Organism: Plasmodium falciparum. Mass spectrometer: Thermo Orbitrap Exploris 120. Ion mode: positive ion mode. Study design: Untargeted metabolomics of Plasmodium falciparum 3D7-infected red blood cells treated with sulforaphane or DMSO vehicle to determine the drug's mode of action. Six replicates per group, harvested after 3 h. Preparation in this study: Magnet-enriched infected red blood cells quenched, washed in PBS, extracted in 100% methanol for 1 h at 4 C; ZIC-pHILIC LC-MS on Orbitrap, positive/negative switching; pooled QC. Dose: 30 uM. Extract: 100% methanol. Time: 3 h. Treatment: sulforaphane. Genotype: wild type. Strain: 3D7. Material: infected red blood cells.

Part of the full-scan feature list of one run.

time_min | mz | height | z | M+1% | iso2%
17.83 | 208.170 | 1.0e6 | - | - | -
17.83 | 292.191 | 7.8e5 | - | - | -
17.83 | 216.232 | 6.3e5 | - | - | -
17.83 | 234.185 | 5.9e5 | - | - | -
17.83 | 297.160 | 3.8e5 | - | - | -
17.83 | 340.240 | 3.7e5 | - | - | -
17.83 | 200.165 | 3.2e5 | - | - | -
17.83 | 448.291 | 2.9e5 | - | - | -
17.83 | 336.311 | 2.5e5 | - | - | -
17.85 | 194.154 | 7.2e5 | - | - | -
17.85 | 242.212 | 2.9e5 | - | - | -
17.87 | 227.168 | 1.6e6 | - | - | -
17.87 | 229.182 | 1.6e6 | - | - | -
17.87 | 400.245 | 1.4e6 | - | - | -
17.87 | 238.144 | 7.8e5 | - | - | -
17.87 | 365.207 | 7.2e5 | - | - | -
17.87 | 351.251 | 6.8e5 | - | - | -
17.87 | 243.170 | 6.2e5 | - | - | -
17.87 | 340.747 | 6.1e5 | - | - | -
17.87 | 617.180 | 5.8e5 | - | - | -
17.87 | 250.180 | 5.6e5 | - | - | -
17.87 | 223.181 | 5.5e5 | - | - | -
17.87 | 241.191 | 5.4e5 | - | - | -
17.87 | 210.168 | 4.9e5 | - | - | -
17.87 | 236.164 | 4.9e5 | - | - | -
17.87 | 224.164 | 4.9e5 | - | - | -
17.87 | 429.279 | 4.4e5 | - | - | -
17.87 | 227.161 | 4.3e5 | - | - | -
17.87 | 399.251 | 4.2e5 | - | - | -
17.87 | 245.201 | 4.0e5 | - | - | -
17.87 | 347.233 | 4.0e5 | - | - | -
17.87 | 199.181 | 3.7e5 | - | - | -
17.87 | 313.176 | 3.6e5 | - | - | -
17.87 | 272.197 | 3.4e5 | - | - | -
17.87 | 384.221 | 3.3e5 | - | - | -
17.87 | 113.336 | 3.2e5 | - | - | -
17.87 | 294.206 | 3.1e5 | - | - | -
17.87 | 813.547 | 2.9e5 | - | - | -
17.87 | 620.304 | 2.7e5 | - | - | -
17.88 | 343.296 | 2.8e6 | 1 | 21 | -
17.88 | 703.575 | 1.1e6 | 1 | 37 | -
17.88 | 114.091 | 1.0e6 | - | - | -
17.88 | 285.254 | 6.2e5 | - | - | -
17.88 | 412.797 | 6.2e5 | - | - | -
17.88 | 145.097 | 5.6e5 | - | - | -
17.88 | 212.164 | 4.7e5 | - | - | -
17.88 | 193.134 | 4.3e5 | - | - | -
17.88 | 759.573 | 3.7e5 | - | - | -
17.88 | 239.176 | 3.4e5 | - | - | -
17.88 | 214.180 | 3.0e5 | - | - | -
17.90 | 228.173 | 1.6e6 | - | - | -
17.90 | 308.280 | 1.1e6 | - | - | -
17.90 | 286.310 | 8.2e5 | - | - | -
17.90 | 171.149 | 7.8e5 | - | - | -
17.90 | 463.352 | 6.0e5 | - | - | -
17.90 | 247.180 | 5.6e5 | - | - | -
17.90 | 303.207 | 4.8e5 | - | - | -
17.90 | 239.149 | 4.3e5 | - | - | -
17.90 | 176.128 | 4.1e5 | - | - | -
17.90 | 163.133 | 4.0e5 | - | - | -
17.90 | 160.133 | 3.8e5 | - | - | -
17.90 | 453.419 | 3.5e5 | - | - | -
17.90 | 291.207 | 3.2e5 | - | - | -
17.91 | 209.165 | 2.9e6 | - | - | -
17.91 | 383.218 | 1.5e6 | - | - | -
17.91 | 352.306 | 1.1e6 | - | - | -
17.91 | 475.873 | 8.5e5 | - | - | -
17.91 | 348.257 | 7.8e5 | - | - | -
17.91 | 291.253 | 7.4e5 | - | - | -
17.91 | 229.191 | 6.6e5 | - | - | -
17.91 | 220.133 | 4.9e5 | - | - | -
17.91 | 100.076 | 4.4e5 | - | - | -
17.91 | 371.327 | 4.2e5 | - | - | -
17.91 | 230.175 | 4.1e5 | - | - | -
17.91 | 353.207 | 4.0e5 | - | - | -
17.91 | 342.077 | 3.9e5 | - | - | -
17.91 | 217.107 | 3.4e5 | - | - | -
17.93 | 503.299 | 5.6e5 | - | - | -
17.93 | 649.911 | 5.2e5 | - | - | -
17.93 | 342.265 | 4.8e5 | - | - | -
17.93 | 391.296 | 4.0e5 | - | - | -
17.93 | 359.233 | 3.5e5 | - | - | -
17.93 | 344.074 | 2.8e5 | - | - | -
17.94 | 726.576 | 9.7e5 | - | - | -
17.94 | 735.574 | 3.4e5 | - | - | -
17.94 | 784.585 | 3.4e5 | - | - | -
17.96 | 198.149 | 9.2e5 | - | - | -
17.96 | 340.242 | 3.7e5 | - | - | -
17.97 | 215.175 | 2.6e6 | - | - | -
17.97 | 632.401 | 9.7e5 | - | - | -
17.97 | 249.206 | 7.3e5 | - | - | -
17.97 | 335.279 | 3.7e5 | - | - | -
17.99 | 446.323 | 1.7e6 | 1 | 30 | -
17.99 | 667.322 | 9.8e5 | - | - | -
17.99 | 440.358 | 7.9e5 | - | - | -
17.99 | 670.980 | 6.4e5 | - | - | -
17.99 | 113.337 | 5.0e5 | - | - | -
17.99 | 842.345 | 5.0e5 | - | - | -
17.99 | 113.071 | 4.8e5 | - | - | -
17.99 | 210.185 | 4.8e5 | - | - | -
